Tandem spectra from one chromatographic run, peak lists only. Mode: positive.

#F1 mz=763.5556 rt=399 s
msms = [(184.0729, 100), (185.0758, 48), (186.0775, 37), (187.0800, 5), (761.1578, 6)]

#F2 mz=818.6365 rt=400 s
msms = [(184.0728, 12), (760.5842, 100), (818.6328, 24)]

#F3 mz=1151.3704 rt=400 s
msms = [(184.0714, 8), (723.4869, 6), (760.5829, 98), (761.5953, 7), (782.5645, 100), (783.5766, 10), (1151.3671, 37)]

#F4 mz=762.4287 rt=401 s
msms = [(124.9997, 5), (184.0729, 100), (185.0759, 50), (186.0773, 24), (760.1542, 10)]

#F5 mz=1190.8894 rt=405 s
msms = [(184.0729, 9), (749.5156, 8), (786.5988, 84), (787.6040, 45), (808.5826, 100), (809.5828, 52), (810.5807, 8), (1190.8888, 53)]

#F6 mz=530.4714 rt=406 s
msms = [(257.2116, 36), (285.2434, 26), (313.2734, 48), (495.4412, 100), (513.4558, 9)]

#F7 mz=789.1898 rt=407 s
msms = [(184.0729, 100), (185.0758, 32), (186.0773, 16)]

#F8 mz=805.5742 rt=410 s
msms = [(184.0742, 5), (504.3414, 10), (577.5201, 29), (603.5389, 3), (620.5739, 5), (664.4421, 4), (664.5473, 4), (718.5361, 21), (760.5729, 2), (760.6019, 1), (786.6002, 4), (787.6137, 1), (802.9966, 1), (805.5760, 100)]

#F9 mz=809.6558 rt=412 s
msms = [(184.0727, 24), (604.5410, 1), (626.5153, 4), (750.5112, 6), (809.6443, 100)]

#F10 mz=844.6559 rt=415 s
msms = [(184.0722, 10), (786.5977, 100), (844.6459, 26)]

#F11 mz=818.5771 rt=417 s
msms = [(184.0729, 20), (633.5793, 6), (677.5479, 100), (760.5843, 34)]

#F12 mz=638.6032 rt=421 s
msms = [(283.2653, 12), (311.2955, 11), (509.1839, 1), (565.2490, 2), (565.3394, 1), (603.5086, 1), (603.5411, 2), (621.3084, 3), (621.3312, 1), (636.5616, 2), (638.6046, 100)]

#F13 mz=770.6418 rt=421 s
msms = [(184.0736, 11), (627.5373, 7), (628.5388, 9), (629.5476, 100)]

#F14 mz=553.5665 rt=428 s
msms = [(252.2686, 8), (253.2718, 7), (264.2688, 65), (265.2722, 68), (282.2794, 11), (283.2824, 13), (505.5180, 7), (517.5187, 21), (535.5284, 100)]

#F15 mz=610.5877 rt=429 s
msms = [(59.0640, 10), (264.2635, 4), (310.2457, 8), (311.2598, 18), (312.2633, 22), (313.2652, 14), (337.2752, 10), (338.2758, 22), (339.2786, 18), (340.2964, 6), (341.2904, 7), (575.4954, 75), (593.5093, 12), (610.5848, 100)]

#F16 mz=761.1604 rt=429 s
msms = [(184.0734, 100), (185.0767, 12), (619.5572, 5)]

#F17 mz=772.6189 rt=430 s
msms = [(184.0726, 15), (629.5490, 11), (630.5525, 16), (631.5569, 100)]

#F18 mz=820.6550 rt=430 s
msms = [(393.3354, 6), (679.5655, 100), (762.5997, 24)]

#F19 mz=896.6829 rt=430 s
msms = [(184.0717, 14), (711.6023, 7), (812.6255, 11), (813.6174, 60), (838.6297, 100), (896.6804, 24)]

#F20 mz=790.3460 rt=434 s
msms = [(125.0003, 6), (184.0730, 100), (185.0761, 45), (186.0779, 20), (788.0976, 9)]

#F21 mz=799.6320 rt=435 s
msms = [(184.0732, 36), (627.5309, 9), (656.5671, 5), (657.5752, 5), (658.5747, 29), (751.5240, 13), (788.6163, 100), (789.6193, 5)]

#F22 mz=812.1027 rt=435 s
msms = [(184.0735, 100)]

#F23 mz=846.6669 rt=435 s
msms = [(184.0736, 10), (705.5817, 11), (788.6160, 100), (846.6642, 21)]

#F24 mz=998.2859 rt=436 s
msms = [(281.0530, 6), (341.0185, 6), (355.0710, 17), (371.1029, 17), (429.0842, 10), (429.1063, 3), (445.1210, 9), (503.1073, 8), (720.5339, 3), (788.6235, 5), (963.2233, 6), (963.2585, 6), (995.0686, 4), (998.2916, 100)]

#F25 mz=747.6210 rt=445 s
msms = [(605.5500, 12), (606.5527, 100)]

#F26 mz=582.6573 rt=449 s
msms = [(59.0641, 5), (283.2273, 7), (309.2412, 19), (311.2590, 13), (313.2723, 100), (339.2873, 11), (519.4695, 7), (547.4738, 59), (549.4949, 6), (565.4490, 4), (565.5010, 4)]

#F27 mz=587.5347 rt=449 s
msms = [(286.2432, 4), (312.2616, 10), (313.2691, 17), (314.2742, 25), (315.2798, 23), (316.2821, 11), (340.2922, 5), (341.2970, 5), (550.4950, 7), (551.4931, 8), (552.4988, 100), (570.5146, 6)]

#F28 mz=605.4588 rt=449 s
msms = [(213.1630, 2), (215.1414, 4), (223.0501, 7), (241.0612, 2), (243.1739, 2), (271.2062, 8), (279.1147, 23), (297.1224, 4), (335.1762, 21), (343.0848, 3), (493.1902, 3), (549.2467, 5), (587.4985, 3), (605.4499, 100)]

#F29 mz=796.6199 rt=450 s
msms = [(184.0733, 5), (369.3366, 10), (655.5654, 100)]

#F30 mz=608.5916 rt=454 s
msms = [(309.2415, 18), (311.2573, 4), (313.2720, 5), (339.2885, 100), (383.1380, 5), (384.1398, 8), (439.2016, 8), (440.2083, 19), (495.2653, 17), (496.2689, 64), (551.3258, 7), (552.3297, 56), (573.4860, 77), (591.4980, 11)]

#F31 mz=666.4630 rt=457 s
msms = [(311.2954, 22), (385.1456, 6), (440.2018, 7), (441.2085, 15), (442.2083, 15), (496.2701, 18), (497.2735, 42), (498.2753, 47), (552.3397, 8), (553.3341, 33), (554.3356, 59), (609.4005, 36), (610.3996, 100), (648.6209, 13)]

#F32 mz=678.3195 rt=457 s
msms = [(59.0614, 32), (580.5182, 100), (660.6408, 80), (661.4391, 27), (661.4664, 53), (663.4499, 53)]

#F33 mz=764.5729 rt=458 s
msms = [(102.1284, 10), (184.0758, 2), (495.2553, 2), (495.2789, 2), (551.3325, 4), (607.3886, 6), (663.4521, 25), (764.5752, 100)]

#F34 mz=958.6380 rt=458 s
msms = [(184.0741, 10), (551.3334, 4), (607.3959, 13), (663.4550, 100), (680.4790, 33), (813.6941, 85)]

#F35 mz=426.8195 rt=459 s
msms = [(118.9185, 4), (162.9461, 15), (184.0709, 8), (264.2628, 7), (264.2765, 4), (265.2664, 3), (417.2993, 2), (417.8094, 10), (426.8194, 100)]

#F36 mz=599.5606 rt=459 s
msms = [(299.2570, 22), (300.2619, 21), (311.2581, 5), (312.2611, 5), (314.2773, 5), (326.2762, 4), (327.2896, 6), (328.2920, 7), (339.2881, 15), (340.2929, 24), (564.5067, 100), (582.5182, 9)]

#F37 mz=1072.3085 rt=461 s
msms = [(267.0034, 2), (281.0519, 4), (341.0207, 4), (355.0720, 12), (371.1024, 12), (429.0889, 10), (445.1213, 8), (503.1051, 5), (577.1243, 2), (664.4460, 2), (665.4547, 2), (1037.2499, 3), (1037.2853, 7), (1072.2966, 100)]

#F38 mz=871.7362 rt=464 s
msms = [(184.0730, 15), (813.6843, 100), (871.7329, 20)]

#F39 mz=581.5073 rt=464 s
msms = [(250.2544, 10), (251.2621, 8), (264.2681, 13), (265.2689, 13), (268.2677, 5), (299.2558, 24), (313.2718, 15), (325.2771, 7), (327.2917, 24), (339.2909, 23), (545.5474, 7), (563.5040, 89), (563.5538, 100), (581.5101, 29)]

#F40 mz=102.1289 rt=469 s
msms = [(58.0685, 3), (60.0471, 78), (60.0828, 32), (102.1289, 100)]

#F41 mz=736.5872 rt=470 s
msms = [(74.0977, 2), (184.0727, 7), (185.0829, 2), (293.2292, 5), (385.2798, 6), (391.3229, 12), (426.8155, 2), (427.3256, 4), (607.3909, 3), (663.4470, 6), (701.5557, 11), (719.5392, 3), (719.5681, 4), (736.5777, 100)]

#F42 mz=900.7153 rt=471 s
msms = [(184.0732, 8), (842.6600, 100), (900.7180, 34)]

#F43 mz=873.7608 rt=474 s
msms = [(184.0725, 12), (815.6992, 100)]

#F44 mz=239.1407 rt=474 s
msms = [(77.0375, 10), (84.0839, 20), (105.0340, 45), (127.0516, 37), (154.0856, 23), (155.0398, 53), (163.0753, 100), (170.0727, 22), (170.0905, 14), (192.1419, 10), (197.0893, 31), (197.1012, 31), (197.1216, 10), (221.1574, 16)]

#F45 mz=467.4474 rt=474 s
msms = [(121.1008, 7), (247.2435, 27), (265.2506, 38), (309.2795, 100), (327.2864, 50), (327.3133, 5), (393.3658, 6), (467.4456, 79)]

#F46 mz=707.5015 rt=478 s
msms = [(88.1104, 6), (184.0729, 100), (185.0734, 32), (369.1790, 7), (425.3643, 5), (495.2699, 22), (620.6050, 17), (663.4514, 31)]

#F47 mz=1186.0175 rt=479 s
msms = [(591.4928, 25), (617.5140, 100), (1186.0114, 38)]

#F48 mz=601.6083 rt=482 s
msms = [(313.2720, 25), (314.2774, 24), (327.2876, 24), (328.2925, 28), (566.5208, 100), (584.5310, 7)]

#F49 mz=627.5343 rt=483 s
msms = [(327.2889, 27), (328.2915, 35), (339.2892, 44), (340.2924, 32), (592.5372, 100), (610.5479, 8)]

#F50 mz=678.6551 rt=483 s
msms = [(59.0618, 28), (339.2851, 31), (340.2909, 35), (341.2959, 24), (378.3117, 28), (379.3104, 30), (580.5367, 18), (601.5215, 26), (602.5912, 27), (643.5573, 100), (660.6432, 36), (661.4307, 18), (661.4626, 38), (661.5631, 85)]

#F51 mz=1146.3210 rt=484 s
msms = [(267.0023, 2), (281.0518, 3), (341.0163, 5), (355.0691, 14), (371.1028, 11), (429.0869, 12), (445.1180, 9), (503.1131, 4), (519.1426, 1), (577.1249, 1), (1095.2322, 2), (1111.2893, 10), (1111.3497, 1), (1146.3314, 100)]

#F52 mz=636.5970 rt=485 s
msms = [(271.2406, 5), (289.2506, 14), (313.2739, 82), (337.2744, 14), (339.2904, 36), (341.3066, 7), (363.2884, 15), (367.3168, 5), (601.5182, 100), (603.5488, 7), (618.5913, 5), (618.6201, 7), (619.5322, 22)]

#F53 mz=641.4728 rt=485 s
msms = [(339.2900, 9), (340.2935, 22), (341.2960, 24), (342.2986, 12), (604.5374, 7), (605.5428, 12), (606.5446, 100), (624.5540, 7)]

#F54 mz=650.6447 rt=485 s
msms = [(264.2673, 10), (271.2430, 10), (289.2514, 16), (313.2721, 4), (327.2903, 100), (339.2917, 12), (341.3081, 6), (351.2923, 6), (363.2910, 16), (614.6166, 6), (615.5319, 85), (632.6332, 62), (633.5465, 29), (650.6437, 37)]

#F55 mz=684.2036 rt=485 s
msms = [(147.0663, 1), (207.0317, 3), (221.0836, 5), (266.9974, 2), (281.0480, 3), (324.9915, 1), (341.0161, 15), (355.0686, 9), (400.9844, 2), (429.0876, 25), (489.0556, 1), (684.2012, 100)]

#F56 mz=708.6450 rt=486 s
msms = [(88.0774, 6), (88.1130, 41), (184.0758, 4), (186.0768, 2), (495.2686, 7), (551.3056, 3), (551.3318, 4), (604.5436, 3), (607.3928, 12), (648.4988, 4), (648.5472, 2), (663.4429, 19), (663.4815, 2), (708.6495, 100)]

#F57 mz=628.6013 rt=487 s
msms = [(262.2527, 23), (264.2686, 4), (280.2606, 4), (327.2893, 10), (328.2932, 19), (329.2962, 12), (339.2874, 9), (340.2930, 19), (341.2952, 12), (593.5403, 78), (610.5920, 8), (611.5436, 5), (628.5941, 100)]

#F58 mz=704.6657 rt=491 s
msms = [(59.0630, 8), (184.0729, 15), (185.0729, 1), (339.2929, 1), (380.2658, 1), (563.5743, 1), (644.5729, 1), (669.4568, 1), (686.5513, 1), (687.5724, 1), (687.6002, 2), (704.6648, 100)]

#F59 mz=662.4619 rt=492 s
msms = [(203.1796, 6), (269.2245, 8), (271.2417, 9), (287.2398, 17), (289.2536, 11), (339.2890, 100), (341.3051, 93), (361.2726, 24), (363.2885, 16), (627.5341, 75), (645.5391, 60)]

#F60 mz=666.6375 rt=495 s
msms = [(339.2888, 5), (340.2929, 9), (341.2977, 6), (365.3000, 5), (366.3081, 6), (367.3114, 5), (630.5540, 4), (631.5571, 100), (649.5676, 14)]

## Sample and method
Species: Homo sapiens
This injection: strain: HuH-7_Lok; method: positive mode QTOF; material: cells; medium: delipidated serum DMEM; treatment: BSA-oleic acid; time: 24 hours; genotype: TM6SF2 E167K overexpression; dose: 200 uM
Study: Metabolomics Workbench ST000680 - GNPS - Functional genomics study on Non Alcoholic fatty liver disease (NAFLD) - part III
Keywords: Metabolomics Workbench, ST000680, MS analysis
Accession: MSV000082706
